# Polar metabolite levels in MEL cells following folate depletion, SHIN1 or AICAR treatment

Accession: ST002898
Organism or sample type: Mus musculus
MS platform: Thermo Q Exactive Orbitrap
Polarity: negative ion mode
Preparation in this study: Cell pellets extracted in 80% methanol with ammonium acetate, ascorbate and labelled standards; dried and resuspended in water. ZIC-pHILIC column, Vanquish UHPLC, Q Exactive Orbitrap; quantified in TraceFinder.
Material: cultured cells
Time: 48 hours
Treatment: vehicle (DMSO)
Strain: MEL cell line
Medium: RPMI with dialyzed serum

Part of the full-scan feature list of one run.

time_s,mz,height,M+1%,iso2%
133,347.061,1.2e5,-,-
133,310.056,1.0e5,-,-
133,252.051,6.3e4,-,-
133,701.535,6.3e4,-,-
134,196.025,7.5e5,7,-
134,113.012,6.2e5,-,-
134,255.062,3.8e5,-,-
134,171.102,3.4e5,-,-
134,249.160,3.1e5,-,-
134,313.249,2.9e5,-,-
134,308.234,2.6e5,-,-
134,170.028,2.1e5,-,-
134,111.045,2.0e5,-,-
134,218.066,2.0e5,-,-
134,113.024,1.6e5,-,-
134,127.076,1.6e5,-,-
134,225.003,1.3e5,-,-
134,230.030,1.1e5,-,-
134,471.261,1.0e5,-,-
134,400.088,8.8e4,-,-
134,213.040,7.5e4,-,-
134,281.030,6.7e4,-,-
134,874.621,6.1e4,-,-
136,159.030,9.0e5,-,-
136,405.084,8.8e5,13,-
136,453.105,7.9e5,18,-
136,283.045,7.6e5,14,-
136,333.046,7.0e5,12,-
136,244.046,6.0e5,-,-
136,211.036,5.2e5,-,-
136,483.115,4.7e5,16,-
136,199.024,4.2e5,-,-
136,254.697,4.2e5,28,-
136,319.067,3.2e5,-,-
136,209.093,3.1e5,-,-
136,247.045,3.0e5,-,-
136,181.062,3.0e5,-,-
136,404.087,2.7e5,-,-
136,295.057,2.7e5,-,-
136,102.056,2.7e5,-,-
136,242.066,2.6e5,-,-
136,421.079,2.4e5,-,-
136,284.041,2.1e5,-,-
136,157.087,2.1e5,-,-
136,283.057,2.1e5,-,-
136,376.088,2.1e5,-,-
136,155.035,2.0e5,-,-
136,452.109,1.9e5,-,-
136,141.019,1.9e5,-,-
136,237.040,1.8e5,-,-
136,224.056,1.8e5,-,-
136,183.102,1.8e5,-,-
136,265.046,1.7e5,-,-
136,254.067,1.7e5,-,-
136,378.241,1.6e5,-,-
136,348.057,1.6e5,-,-
136,398.072,1.6e5,-,-
136,227.067,1.5e5,-,-
136,344.035,1.5e5,-,-
136,154.087,1.4e5,-,-
136,307.066,1.4e5,-,-
136,243.050,1.4e5,-,-
136,482.119,1.4e5,-,-
136,439.099,1.3e5,-,-
136,330.046,1.3e5,-,-
136,180.030,1.3e5,-,-
136,330.083,1.3e5,-,-
136,482.755,1.3e5,97,-
136,362.072,1.3e5,-,-
136,290.051,1.2e5,-,-
136,297.072,1.2e5,-,-
136,285.072,1.2e5,-,-
136,268.046,1.2e5,-,-
136,386.073,1.1e5,-,-
136,355.078,1.1e5,-,-
136,300.072,1.1e5,-,-
136,269.175,1.1e5,-,-
136,245.066,9.5e4,-,-
136,340.067,9.3e4,-,-
136,239.067,9.1e4,-,-
136,353.062,9.1e4,-,-
136,198.004,8.8e4,-,-
136,213.076,8.6e4,-,-
136,251.030,8.4e4,-,-
136,136.040,8.3e4,-,-
136,312.072,7.8e4,-,-
136,309.072,7.8e4,-,-
136,222.040,7.8e4,-,-
136,256.082,7.7e4,-,-
136,225.040,7.4e4,-,-
136,383.073,6.1e4,-,-
136,284.077,6.0e4,-,-
137,223.036,6.8e5,-,-
137,226.035,6.5e5,-,-
137,272.077,5.9e5,-,-
137,298.056,5.0e5,-,-
137,183.030,5.0e5,-,-
137,360.057,4.4e5,-,-
137,241.144,4.0e5,-,-
137,207.012,3.2e5,-,-
137,274.056,3.1e5,-,-
137,526.164,3.0e5,-,-
137,263.076,2.2e5,-,-
137,151.999,2.1e5,-,-
137,320.062,1.9e5,-,-
137,344.062,1.9e5,-,-
137,129.055,1.8e5,-,-
137,414.067,1.7e5,-,-
137,271.045,1.3e5,-,-
137,130.051,1.2e5,-,-
137,409.099,1.0e5,-,-
137,163.051,9.7e4,-,-
137,363.057,9.4e4,-,-
137,281.077,9.3e4,-,-
137,192.030,8.4e4,-,-
137,185.081,8.3e4,-,-
137,153.067,8.1e4,-,-
137,377.072,8.0e4,-,-
137,201.076,7.8e4,-,-
137,194.045,7.5e4,-,-
137,215.092,7.5e4,-,-
137,388.088,7.4e4,-,-
137,240.014,7.0e4,-,-
139,234.061,8.3e5,-,-
139,202.108,2.1e5,-,-
139,87.045,1.9e5,-,-
139,128.011,1.7e5,-,-
140,100.985,6.4e5,-,-
141,329.051,4.2e5,-,-
141,447.094,1.1e5,-,-
143,303.035,8.4e5,-,-
143,185.056,1.1e5,-,-
143,172.970,6.0e4,-,-
143,329.098,6.0e4,-,-
144,215.019,3.9e5,-,-
144,257.030,2.4e5,-,-
144,329.062,1.3e5,-,-
144,271.009,1.1e5,-,-
144,153.019,8.0e4,-,-
144,331.078,7.9e4,-,-
144,259.082,6.8e4,-,-
146,241.035,7.5e5,11,-
146,201.040,7.0e5,9,-
146,293.051,5.9e5,-,-
146,212.056,4.7e5,11,-
146,121.040,2.7e5,-,-
146,108.009,1.4e5,-,-
147,326.051,2.3e5,-,-
147,185.045,1.1e5,-,-
147,304.039,1.0e5,-,-
147,140.978,7.2e4,-,-
149,185.009,5.3e5,9,-
149,130.998,4.8e5,-,-
149,300.083,3.4e5,-,-
149,213.963,2.6e5,-,-
149,169.014,2.5e5,-,-
149,217.035,2.4e5,-,-
149,451.089,8.2e4,-,-
149,194.009,6.7e4,-,-
149,199.007,6.5e4,-,-
149,149.035,6.3e4,-,-
149,112.986,6.2e4,-,-
150,139.051,8.3e5,6,-
150,302.051,3.5e5,15,-
150,273.061,3.4e5,-,-
150,154.051,1.1e5,-,-
150,263.040,9.9e4,-,-
150,226.108,7.8e4,-,-
150,94.993,7.8e4,-,-
150,146.062,6.1e4,-,-
152,167.046,9.1e5,12,-
152,173.056,6.2e5,6,-
152,170.009,1.8e5,-,-
152,152.022,7.9e4,-,-
152,164.035,7.2e4,-,-
152,199.036,6.0e4,-,-
153,196.061,1.8e5,-,-
153,135.056,1.7e5,-,-
153,146.046,1.4e5,-,-
154,151.040,6.5e5,9,-
154,149.001,6.5e5,-,-
154,244.082,1.4e5,-,-
154,454.317,7.4e4,-,-
154,294.054,6.8e4,-,-
156,123.020,2.2e5,-,-
156,136.016,1.7e5,-,-
156,166.038,1.4e5,-,-
156,125.072,1.4e5,-,-
156,137.024,9.7e4,-,-
156,259.009,8.1e4,-,-
156,301.020,7.1e4,-,-
156,351.093,6.2e4,-,-
157,171.012,8.3e5,9,-
157,232.046,7.8e5,11,-
157,143.035,5.6e5,-,-
157,213.004,5.4e5,-,-
157,317.051,2.9e5,-,-
157,113.024,2.5e5,-,-
157,261.025,1.9e5,-,-
157,390.067,1.2e5,-,-
157,173.045,1.1e5,-,-
157,109.029,8.3e4,-,-
157,188.028,6.1e4,-,-
159,74.991,2.2e5,-,-
159,310.041,1.7e5,-,-
159,227.030,1.3e5,-,-
159,453.088,1.2e5,-,-
159,356.062,1.2e5,-,-
159,198.077,9.8e4,-,-
159,381.067,9.7e4,-,-
159,834.624,8.6e4,-,-
159,135.045,7.7e4,-,-
159,167.035,6.7e4,-,-
160,258.061,6.5e5,15,-
160,247.045,4.4e5,15,-
160,155.082,3.1e5,-,-
160,127.003,2.0e5,-,-
160,320.098,1.5e5,-,-
160,124.998,1.2e5,-,-
160,195.041,1.1e5,-,-
160,131.071,9.6e4,-,-
160,283.022,8.5e4,-,-
160,112.987,7.4e4,-,-
160,93.001,6.9e4,-,-
162,187.024,7.6e5,-,-
162,238.035,2.6e5,-,-
162,92.021,2.1e5,-,-
162,227.019,1.7e5,-,-
162,232.924,1.3e5,-,-
162,184.061,1.2e5,-,-
162,110.012,9.5e4,-,-
162,118.998,7.7e4,-,-
162,269.077,7.3e4,-,-
162,258.920,6.8e4,-,-
162,311.168,6.3e4,-,-
162,88.040,5.9e4,-,-
163,126.032,5.3e5,-,-
163,330.046,4.1e5,16,-
163,219.014,3.3e5,-,-
163,112.040,3.0e5,-,-
163,406.099,2.7e5,17,-
163,280.046,9.5e4,-,-
163,282.025,6.4e4,-,-
163,182.057,6.0e4,-,-
164,345.046,6.7e5,10,9
164,301.056,3.9e5,-,-
164,299.040,3.5e5,12,-
164,138.019,2.3e5,-,-
164,409.062,2.3e5,-,-
164,267.062,1.7e5,-,-
164,195.113,1.7e5,-,-
164,873.673,1.4e5,-,-
164,198.954,1.3e5,-,-
164,210.004,1.2e5,-,-
164,201.051,1.1e5,-,-
164,136.004,8.3e4,-,-
166,83.014,4.0e5,-,-
166,154.998,2.7e5,-,-
166,323.061,1.0e5,-,-
166,139.999,1.0e5,-,-
166,371.060,7.9e4,-,-
167,242.030,4.3e5,-,-
167,346.041,4.1e5,-,-
167,271.057,2.8e5,-,-
167,349.077,1.5e5,-,-
167,341.062,7.3e4,-,-
167,371.073,6.3e4,-,-
169,253.046,8.3e5,13,-
169,272.041,3.1e5,-,-
169,211.072,1.3e5,-,-
169,74.025,9.5e4,-,-
169,397.099,8.1e4,-,-
169,208.061,6.8e4,-,-
170,214.035,6.3e5,10,-
170,145.033,2.4e5,-,-
170,226.072,2.2e5,-,-
170,365.072,1.3e5,-,-
170,327.047,1.1e5,-,-
170,133.050,1.1e5,-,-
172,111.020,1.8e5,-,-
172,214.072,1.5e5,-,-
172,410.094,1.1e5,-,-
172,342.046,1.0e5,-,-
172,171.066,9.2e4,-,-
172,143.071,8.7e4,-,-
172,421.079,7.6e4,-,-
172,267.046,6.3e4,-,-
173,332.062,7.6e5,18,-
173,170.046,2.3e5,-,-
173,224.020,1.9e5,-,-
173,168.975,1.3e5,-,-
173,243.051,1.3e5,-,-
173,394.062,9.0e4,-,-
173,448.090,8.4e4,-,-
174,200.020,7.9e5,8,-
174,366.068,6.7e5,16,-
174,121.040,3.9e5,-,-
174,193.061,3.1e5,-,-
174,102.019,2.5e5,-,-
174,358.078,1.1e5,-,-
174,212.083,9.0e4,-,-
174,361.088,8.4e4,-,-
174,240.996,8.0e4,-,-
174,172.061,7.8e4,-,-
174,176.028,7.6e4,-,-
174,158.082,7.5e4,-,-
174,258.025,6.7e4,-,-
174,197.064,6.5e4,-,-
176,152.035,2.8e5,-,-
176,141.030,1.9e5,-,-
176,231.014,1.3e5,-,-
176,162.012,1.2e5,-,-
176,165.030,8.0e4,-,-
176,334.974,6.8e4,-,-
176,384.078,6.2e4,-,-
177,346.078,4.5e5,18,-
177,411.078,1.9e5,-,-
177,290.051,1.4e5,-,-
177,327.083,1.2e5,-,-
177,436.090,7.9e4,-,-
177,98.001,6.9e4,-,-
179,98.996,8.8e5,-,-
179,418.080,5.5e5,-,-
179,98.025,5.4e5,-,-
179,229.046,3.8e5,-,-
179,231.050,2.5e5,-,-
179,417.083,1.8e5,-,-
179,233.030,1.8e5,-,-
179,362.072,1.5e5,-,-
179,177.040,8.5e4,-,-
179,140.046,8.0e4,-,-
179,85.999,6.8e4,-,-
179,139.003,6.4e4,-,-
179,385.089,6.0e4,-,-
180,311.052,5.6e5,13,-
180,304.067,4.3e5,12,-
180,335.025,4.1e5,-,-
180,360.093,3.2e5,-,-
180,413.083,2.5e5,-,-
180,449.074,2.1e5,-,-
180,378.104,1.5e5,-,-
180,224.031,1.2e5,-,-
180,187.044,1.0e5,-,-
180,105.023,8.5e4,-,-
180,261.061,8.0e4,-,-
180,278.051,7.9e4,-,-
180,318.046,7.5e4,-,-
180,255.025,7.1e4,-,-
180,151.015,6.3e4,-,-
182,81.046,1.8e5,-,-
182,189.051,1.7e5,-,-
182,72.009,1.1e5,-,-
182,376.088,6.9e4,-,-
183,213.051,5.4e5,11,9
183,291.035,4.5e5,13,-
183,379.051,2.5e5,-,-
183,386.986,2.4e5,-,-
183,96.009,2.2e5,-,-
183,256.057,1.4e5,-,-
183,546.089,8.5e4,-,-
183,337.077,7.6e4,-,-
183,404.996,7.4e4,-,-
183,500.085,7.4e4,-,-
183,373.089,7.0e4,-,-
183,439.073,6.7e4,-,-
183,874.677,6.1e4,-,-
185,98.996,8.9e5,-,-
185,273.025,8.8e5,12,-
185,287.040,7.2e5,-,-
185,123.056,6.2e5,-,-
185,83.014,4.8e5,-,-
185,386.073,3.2e5,19,-
185,581.117,2.9e5,21,-
185,861.121,2.8e5,27,-
185,308.012,2.4e5,-,-
185,515.051,2.3e5,-,-
185,289.018,2.1e5,-,-
185,241.011,1.9e5,-,-
185,119.012,1.7e5,-,-
185,475.089,8.6e4,-,-
185,179.046,7.6e4,-,-
185,164.035,7.5e4,-,-
185,301.067,7.0e4,-,-
185,243.009,6.5e4,-,-
185,345.093,6.5e4,-,-
185,385.990,6.4e4,-,-
185,511.100,6.4e4,-,-
186,405.048,7.6e5,15,-
186,183.041,4.3e5,-,-
186,396.078,4.0e5,14,-
186,244.046,3.2e5,-,-
186,115.051,2.6e5,-,-
186,364.052,2.3e5,-,-
186,230.035,2.1e5,-,-
186,380.083,1.9e5,-,-
186,404.052,1.9e5,-,-
186,197.006,1.7e5,-,-
186,218.066,1.7e5,-,-
186,183.030,1.6e5,-,-
186,268.030,1.5e5,-,-
